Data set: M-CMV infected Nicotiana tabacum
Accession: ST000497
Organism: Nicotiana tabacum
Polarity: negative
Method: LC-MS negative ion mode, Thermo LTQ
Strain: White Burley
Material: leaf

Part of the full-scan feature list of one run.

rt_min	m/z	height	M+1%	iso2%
1.84	372.4	5.9e2	-	-
1.84	243.1	1.4e3	-	-
1.85	381.1	1.4e3	-	-
1.85	421.1	7.3e2	-	-
1.85	387.2	5.9e2	-	-
1.87	311.1	4.3e3	16	-
1.87	155.1	3.0e3	-	-
1.87	118.0	1.4e3	-	-
1.87	377.1	9.3e2	-	-
1.88	504.3	1.5e3	26	-
1.88	433.1	9.9e2	-	-
1.88	571.2	7.7e2	31	-
1.88	508.7	5.7e2	-	-
1.89	345.0	3.2e3	-	-
1.89	509.2	1.7e3	30	25
1.89	671.9	6.0e2	-	-
1.89	405.2	5.8e2	-	-
1.90	337.1	1.6e3	-	-
1.90	403.3	1.0e3	-	-
1.90	336.1	5.2e2	-	-
1.90	346.1	1.5e3	-	-
1.91	315.1	3.9e3	20	-
1.91	279.0	3.2e3	14	-
1.91	217.9	2.9e3	-	-
1.91	230.1	2.2e3	-	-
1.91	452.3	2.1e3	17	14
1.91	244.2	1.3e3	-	-
1.91	373.2	1.3e3	-	-
1.91	451.3	1.2e3	-	-
1.91	385.2	1.2e3	-	-
1.91	384.2	1.1e3	-	-
1.91	160.3	1.1e3	-	-
1.91	450.2	9.9e2	-	-
1.91	409.1	9.4e2	-	-
1.91	382.1	7.6e2	-	-
1.91	386.2	7.2e2	-	-
1.91	357.3	7.0e2	-	-
1.91	296.2	6.3e2	-	-
1.91	347.1	6.2e2	-	-
1.91	539.7	5.6e2	-	-
1.91	400.1	5.3e2	-	-
1.91	334.0	5.0e2	-	-
1.92	256.2	3.2e3	-	-
1.92	307.3	2.8e3	17	-
1.92	249.1	2.4e3	-	-
1.92	359.2	1.6e3	32	-
1.92	229.1	1.5e3	-	-
1.92	240.1	1.4e3	-	-
1.92	217.0	1.3e3	-	-
1.92	265.1	1.2e3	-	-
1.92	242.1	1.2e3	-	-
1.92	289.2	1.1e3	-	-
1.92	257.2	1.0e3	-	-
1.92	228.2	9.6e2	-	-
1.92	216.1	9.5e2	-	-
1.92	383.2	7.2e2	-	-
1.92	713.4	7.0e2	-	-
1.92	304.1	7.0e2	-	-
1.92	712.4	6.6e2	-	-
1.92	538.4	5.2e2	-	-
1.92	554.3	4.9e2	-	-
1.92	303.1	4.9e2	-	-
1.93	233.1	1.6e3	-	-
1.93	215.1	9.2e2	-	-
1.93	443.2	5.6e2	42	-
1.93	323.1	5.3e2	-	-
1.93	176.2	2.7e3	-	-
1.93	270.2	2.6e3	-	-
1.93	358.2	2.1e3	-	-
1.93	333.0	1.6e3	-	-
1.93	421.0	1.1e3	-	-
1.93	271.2	8.9e2	-	-
1.93	118.2	7.1e2	-	-
1.93	416.1	6.5e2	-	-
1.94	236.2	2.4e3	-	-
1.94	222.1	1.8e3	-	-
1.94	398.8	1.2e3	-	-
1.94	235.0	1.1e3	-	-
1.94	245.1	1.0e3	-	-
1.94	351.1	8.4e2	-	-
1.94	260.1	8.0e2	-	-
1.94	325.3	6.3e2	-	-
1.94	261.1	6.0e2	-	-
1.95	247.1	1.9e3	-	-
1.95	403.2	1.9e3	40	-
1.95	208.1	1.5e3	-	-
1.95	210.0	1.4e3	-	-
1.95	248.1	1.4e3	-	-
1.95	243.1	1.2e3	-	-
1.95	281.2	1.2e3	-	-
1.95	369.1	9.0e2	-	-
1.95	551.2	7.2e2	-	-
1.95	771.3	5.0e2	-	-
1.95	326.1	5.0e2	-	-
1.96	250.3	1.5e3	-	-
1.96	572.3	9.4e2	-	-
1.97	544.1	1.1e3	46	-
1.98	90.3	3.3e3	-	-
1.98	265.2	2.5e3	-	-
1.98	419.2	1.0e3	35	-
1.98	836.8	5.8e2	-	-
1.98	327.1	1.8e3	-	-
1.98	328.3	7.6e2	-	-
1.98	331.2	7.4e2	-	-
1.98	312.1	5.5e2	-	-
1.99	266.0	2.1e3	-	-
1.99	329.1	1.5e3	-	-
2.00	515.2	2.7e3	30	15
2.00	504.2	1.6e3	33	20
2.00	431.2	5.2e2	-	-
2.01	309.1	2.1e3	-	-
2.01	398.1	1.6e3	36	-
2.01	141.0	1.3e3	-	-
2.01	154.1	1.2e3	-	-
2.01	278.2	7.0e2	-	-
2.01	377.3	5.7e2	-	-
2.01	389.0	5.3e2	-	-
2.02	401.1	2.0e3	-	-
2.02	481.2	1.4e3	30	-
2.02	352.3	7.0e2	-	-
2.02	433.4	6.0e2	-	-
2.02	441.3	5.2e2	-	-
2.02	498.5	5.2e2	-	-
2.03	250.8	2.0e3	-	-
2.03	536.1	1.9e3	41	-
2.03	403.1	1.5e3	-	-
2.03	345.2	1.2e3	-	-
2.03	436.3	8.4e2	-	-
2.03	592.2	8.1e2	35	-
2.03	295.2	7.9e2	-	-
2.03	433.0	7.8e2	-	-
2.03	551.2	6.5e2	-	-
2.04	178.4	1.8e3	-	-
2.04	140.1	6.2e2	-	-
2.04	445.2	4.9e2	-	-
2.05	297.1	7.6e2	-	-
2.05	372.0	6.4e2	-	-
2.06	504.2	1.9e3	26	-
2.06	407.2	1.4e3	-	-
2.06	382.2	1.1e3	-	-
2.06	490.1	7.2e2	-	-
2.06	234.1	5.5e2	-	-
2.07	449.3	9.8e2	43	-
2.07	499.2	8.6e2	50	-
2.07	156.1	8.5e2	-	-
2.07	344.8	7.3e2	-	-
2.07	319.3	7.0e2	-	-
2.07	453.9	7.0e2	-	-
2.08	499.4	8.6e2	50	-
2.09	367.1	1.1e3	-	-
2.09	411.2	8.3e2	-	-
2.09	314.5	5.4e2	-	-
2.09	526.2	4.8e2	-	-
2.10	339.2	9.3e2	-	-
2.10	402.1	8.4e2	-	-
2.10	544.1	2.4e3	26	9
2.10	648.2	6.9e2	-	-
2.10	317.0	5.6e2	-	-
2.11	688.1	2.4e3	38	-
2.11	289.2	1.9e3	22	-
2.11	337.2	1.6e3	-	-
2.11	387.3	7.0e2	-	-
2.11	343.9	6.7e2	-	-
2.11	335.1	5.9e2	-	-
2.11	388.4	5.2e2	-	-
2.12	592.3	2.3e3	-	-
2.12	262.9	2.2e3	-	-
2.12	837.1	7.4e2	-	-
2.14	144.2	1.3e3	-	-
2.14	595.3	1.2e3	37	-
2.14	236.1	9.6e2	-	-
2.15	509.2	1.3e3	37	-
2.15	349.2	9.3e2	-	-
2.15	430.0	6.0e2	-	-
2.15	532.3	5.2e2	-	-
2.15	365.1	5.1e2	-	-
2.15	529.3	3.4e3	30	13
2.15	265.2	1.3e3	-	-
2.15	259.1	9.0e2	-	-
2.15	313.1	8.5e2	-	-
2.15	375.2	5.1e2	-	-
2.16	859.4	2.5e3	54	13
2.16	248.2	1.9e3	-	-
2.16	231.2	1.6e3	-	-
2.16	307.2	1.4e3	-	-
2.16	308.0	1.2e3	-	-
2.16	331.1	1.2e3	-	-
2.16	262.2	1.1e3	-	-
2.16	322.0	1.0e3	-	-
2.16	266.1	9.6e2	-	-
2.16	240.1	9.6e2	-	-
2.16	623.1	8.1e2	-	-
2.16	447.3	8.0e2	-	-
2.16	302.2	7.5e2	-	-
2.16	310.1	6.0e2	-	-
2.16	708.1	5.1e2	-	-
2.16	501.3	5.0e2	-	-
2.17	647.4	3.7e3	-	-
2.17	414.5	3.4e3	-	-
2.17	624.6	3.3e3	-	-
2.17	292.1	3.1e3	28	12
2.17	258.2	2.3e3	-	-
2.17	318.7	2.1e3	-	-
2.17	230.1	1.9e3	-	-
2.17	271.0	1.9e3	30	21
2.17	244.2	1.8e3	-	-
2.17	222.2	1.8e3	-	-
2.17	264.2	1.4e3	-	-
2.17	321.2	1.3e3	-	-
2.17	454.4	1.2e3	-	-
2.17	499.3	1.2e3	-	-
2.17	382.1	9.5e2	-	-
2.17	446.2	8.4e2	-	-
2.17	858.5	8.2e2	-	-
2.17	224.1	7.6e2	-	-
2.17	486.5	7.2e2	-	-
2.17	479.2	6.9e2	-	-
2.17	521.4	5.4e2	-	-
2.17	516.8	4.8e2	-	-
2.18	663.4	2.9e3	-	-
2.18	438.3	2.8e3	-	-
2.18	246.2	1.3e3	-	-
2.18	86.3	1.3e3	-	-
2.18	895.4	1.1e3	-	-
2.18	381.3	7.1e2	-	-
2.18	384.1	6.0e2	-	-
2.18	392.2	5.5e2	-	-
2.18	646.5	5.5e2	-	-
2.18	453.6	1.8e3	-	-
2.18	412.1	1.6e3	-	-
2.18	340.1	1.6e3	35	-
2.18	549.1	1.4e3	35	-
2.18	411.1	9.3e2	-	-
2.18	413.2	8.4e2	-	-
2.18	317.3	7.8e2	-	-
2.18	410.0	7.6e2	-	-
2.18	376.3	7.0e2	-	-
2.18	278.3	6.9e2	-	-
2.18	544.1	6.3e2	-	-
2.18	405.3	5.6e2	-	-
2.19	403.1	1.6e3	-	-
2.19	311.3	9.5e2	28	-
2.19	335.2	6.7e2	-	-
2.19	434.4	6.5e2	40	-
2.19	314.2	6.4e2	-	-
2.19	450.3	6.4e2	-	-
2.20	289.0	4.4e3	25	17
2.20	245.1	3.5e3	-	-
2.20	386.3	1.8e3	-	-
2.20	288.3	1.1e3	-	-
2.20	451.2	1.0e3	-	-
2.20	287.2	7.6e2	-	-
2.20	373.1	7.1e2	-	-
2.21	612.0	1.6e3	41	19
2.21	688.2	1.3e3	42	14
2.21	486.2	5.2e2	-	-
2.21	407.1	5.1e2	-	-
2.21	493.3	4.8e2	-	-
2.22	423.1	1.8e3	27	-
2.22	250.9	1.4e3	-	-
2.23	247.1	2.8e3	-	-
2.23	180.1	1.7e3	-	-
2.23	178.3	1.1e3	-	-
2.23	357.2	9.8e2	-	-
2.23	481.2	6.5e2	-	-
2.24	160.3	9.1e2	-	-
2.24	438.1	8.5e2	-	-
2.24	267.1	7.6e2	-	-
2.24	449.2	4.9e2	-	-
2.26	351.2	3.4e3	21	-
2.26	307.2	3.3e3	22	-
2.26	268.1	1.7e3	-	-
2.26	821.0	5.5e2	-	-
2.26	282.3	4.9e2	-	-
2.26	672.3	4.8e2	-	-
2.27	417.3	1.4e3	-	-
2.27	461.2	9.8e2	-	-
2.27	682.1	6.5e2	38	-
2.28	270.2	1.2e3	-	-
2.28	315.0	1.0e3	-	-
2.28	319.4	9.6e2	-	-
2.29	431.2	1.9e3	-	-
2.29	222.6	1.8e3	-	-
2.29	414.0	1.7e3	-	-
2.29	350.3	1.4e3	-	-
2.29	407.3	1.4e3	35	-
2.29	390.0	1.2e3	-	-
2.29	108.0	7.0e2	-	-
2.29	400.1	6.4e2	-	-
2.29	415.2	1.4e3	-	-
2.29	321.3	1.2e3	-	-
2.29	421.2	7.1e2	-	-
2.29	347.0	5.9e2	-	-
2.29	409.1	5.4e2	-	-
2.30	385.2	1.2e3	-	-
2.30	336.4	1.1e3	-	-
2.30	330.2	5.4e2	-	-
2.31	215.1	2.7e3	17	-
2.31	513.3	1.3e3	-	-
2.32	144.2	1.2e3	-	-
2.32	295.8	8.8e2	-	-
2.32	393.2	8.3e2	43	-
2.32	592.3	6.9e2	-	-
2.32	702.2	5.4e2	58	-
2.33	178.3	1.0e3	-	-
2.33	491.2	6.9e2	-	-
2.34	279.1	3.3e3	-	-
2.34	307.2	2.8e3	-	-
2.34	375.1	1.3e3	-	-
2.34	539.3	1.3e3	-	-
2.34	629.3	7.5e2	-	-
2.35	265.2	3.2e3	-	-
2.35	417.3	1.4e3	-	-
2.35	462.1	1.2e3	36	-
2.35	479.2	1.2e3	33	-
2.35	416.4	6.6e2	-	-
2.35	278.3	6.5e2	-	-
2.35	363.1	6.3e2	-	-
2.35	236.7	2.1e3	13	-
2.35	349.2	1.1e3	-	-
2.35	418.3	9.0e2	-	-
2.35	605.2	7.1e2	-	-
2.36	250.9	1.6e3	19	-
2.36	551.2	1.5e3	37	26
2.36	280.4	6.3e2	-	-
2.36	317.8	5.8e2	-	-
2.36	614.0	5.1e2	-	-
2.37	450.2	2.1e3	-	-
2.37	564.2	1.1e3	41	-
2.37	548.2	1.0e3	-	-
2.37	558.3	8.3e2	42	-
2.37	536.3	5.4e2	-	-
2.37	314.7	5.2e2	-	-
2.38	706.4	5.7e2	-	-
2.38	481.2	4.9e2	-	-
2.39	356.2	2.6e3	28	-
2.39	419.2	2.0e3	26	-
2.39	390.2	1.3e3	-	-
2.39	392.2	8.9e2	-	-
2.39	554.3	8.3e2	36	-
2.39	96.1	6.4e2	-	-
2.39	567.4	4.9e2	-	-
2.40	367.3	4.3e3	-	-
2.40	431.2	2.5e3	28	-
2.40	414.1	2.5e3	-	-
2.40	404.2	1.4e3	-	-
2.40	405.2	1.2e3	-	-
2.40	406.2	1.0e3	-	-
2.40	467.8	7.3e2	-	-
2.40	428.2	5.3e2	-	-
2.40	372.2	5.1e2	-	-
2.40	386.2	1.5e3	-	-
2.40	323.1	1.1e3	-	-
2.40	371.2	6.0e2	-	-
2.40	467.0	5.3e2	-	-
2.40	702.4	5.0e2	-	-
2.40	396.2	4.9e2	-	-
2.41	359.1	1.2e3	-	-
2.41	321.2	9.0e2	-	-
2.41	333.2	7.6e2	-	-
2.41	362.1	7.5e2	-	-
2.41	523.2	6.6e2	-	-
2.41	430.2	5.0e2	-	-
2.42	436.1	9.5e2	-	-
2.42	653.2	5.3e2	-	-
2.43	366.1	5.9e2	-	-
2.43	441.3	5.4e2	-	-
2.44	307.2	6.7e2	-	-
2.44	437.2	5.1e2	-	-
2.45	820.2	1.7e3	-	-
2.45	144.2	1.2e3	-	-
2.45	486.2	8.8e2	-	-
2.45	818.6	8.7e2	-	-
2.45	433.2	8.3e2	-	-
2.45	387.2	8.0e2	-	-
2.45	233.1	6.7e2	-	-
2.45	487.2	6.3e2	-	-
2.45	374.7	5.2e2	-	-
2.46	239.0	1.1e3	-	-
2.46	236.2	1.0e3	-	-
2.46	408.8	7.8e2	-	-
2.46	399.2	7.3e2	-	-
2.46	194.2	6.6e2	-	-
2.46	242.2	6.4e2	-	-
2.46	593.4	5.0e2	-	-
2.46	685.0	4.9e2	-	-
2.46	775.4	4.9e2	-	-
2.46	297.9	1.8e3	-	-
2.46	235.1	1.1e3	-	-
2.46	509.2	1.1e3	36	-
2.46	581.2	1.0e3	39	-
2.46	344.2	9.9e2	-	-
2.46	703.2	4.9e2	-	-
2.47	537.2	9.5e2	-	-
2.47	533.1	9.3e2	-	-
2.47	514.3	8.1e2	-	-
2.47	718.3	6.8e2	-	-
2.47	356.6	5.6e2	-	-
2.48	471.1	7.9e2	51	-
2.48	327.1	7.2e2	-	-
